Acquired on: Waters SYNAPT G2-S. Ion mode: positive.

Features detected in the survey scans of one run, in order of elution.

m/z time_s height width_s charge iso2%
110.071 37 7.2e3 12 - -
156.077 37 5.0e3 24 - -
138.055 42 2.7e5 22 - -
114.066 42 2.5e5 17 - -
118.086 42 3.9e4 22 - -
136.048 42 2.3e4 25 - -
203.150 42 1.5e4 25 - -
140.069 42 5.2e3 25 - -
129.066 42 5.0e3 20 - -
144.102 45 3.7e6 12 1 -
166.085 45 1.6e4 12 - -
182.058 45 1.2e4 21 - -
180.895 45 9.2e3 16 - -
171.076 45 5.9e3 12 - -
124.087 45 5.8e3 21 - -
102.055 45 5.3e3 12 - -
164.920 45 4.9e3 20 - -
314.084 45 4.1e3 12 - -
365.105 45 4.1e3 25 - -
130.086 45 2.8e3 24 - -
277.089 45 2.8e3 12 - -
153.066 50 1.0e5 21 - -
142.086 50 4.4e4 12 - -
137.046 50 3.6e4 16 - -
182.080 50 1.9e4 29 - -
203.139 50 1.8e4 12 - -
217.155 50 1.8e4 16 - -
158.118 50 1.7e4 12 - -
171.088 50 1.3e4 25 - -
231.145 50 1.3e4 16 - -
168.063 50 1.2e4 20 - -
130.050 50 1.2e4 20 - -
184.059 50 1.0e4 12 - -
126.055 50 9.3e3 12 - -
110.060 50 9.0e3 16 - -
116.071 50 8.9e3 16 - -
128.071 50 8.0e3 21 - -
100.076 50 7.3e3 16 - -
125.071 50 5.9e3 16 - -
152.070 50 5.9e3 16 - -
158.093 50 5.6e3 24 - -
112.051 50 5.4e3 29 - -
204.086 50 4.8e3 12 - -
195.076 50 4.3e3 16 - -
248.112 50 3.9e3 12 - -
114.055 50 3.5e3 16 - -
227.103 50 3.4e3 17 - -
138.091 50 3.3e3 12 - -
189.124 50 3.3e3 12 - -
123.056 50 2.9e3 16 - -
186.076 50 2.9e3 12 - -
187.108 50 2.8e3 12 - -
172.096 50 2.5e3 12 - -
156.102 50 2.5e3 20 - -
263.110 50 2.4e3 24 - -
167.056 54 9.8e4 12 - -
110.035 54 1.1e4 12 - -
267.058 54 8.8e3 12 - -
152.032 54 4.2e3 15 - -
215.016 57 1.0e5 20 1 -
367.149 57 2.3e4 20 1 -
236.998 57 1.4e4 15 1 -
393.982 57 1.2e4 12 - -
423.007 57 7.9e3 15 - -
252.972 57 3.4e3 20 - -
132.987 57 3.0e3 24 - -
247.107 57 2.8e3 16 - -
139.003 62 1.5e4 16 - -
201.956 62 9.4e3 16 1 -
199.108 62 5.0e3 23 - -
157.013 62 4.1e3 16 - -
146.081 65 1.3e4 16 - -
384.114 65 3.4e3 32 - -
325.053 65 2.7e3 21 - -
181.097 65 2.6e3 23 - -
230.102 65 2.6e3 28 - -
168.029 65 2.5e3 20 - -
241.155 70 3.1e4 36 - -
344.058 70 1.7e4 16 1 3
247.129 70 1.0e4 21 1 -
136.076 70 9.2e3 16 1 -
160.108 70 9.1e3 16 - -
122.097 70 8.2e3 16 - -
204.134 70 7.3e3 16 - -
290.159 70 6.9e3 28 - -
165.055 70 4.1e3 16 - -
199.021 70 3.2e3 16 - -
245.062 70 3.0e3 25 - -
231.084 74 1.4e4 16 - -
216.032 74 1.1e4 16 - -
284.020 74 8.2e3 16 - -
112.051 74 3.7e3 16 - -
204.063 74 3.6e3 16 - -
169.097 74 3.0e3 16 - -
245.161 78 6.6e3 15 - -
159.149 78 6.3e3 12 - -
142.123 78 2.5e3 15 - -
174.124 82 5.5e4 20 1 1
136.040 82 1.1e4 16 - -
151.061 82 6.3e3 16 - -
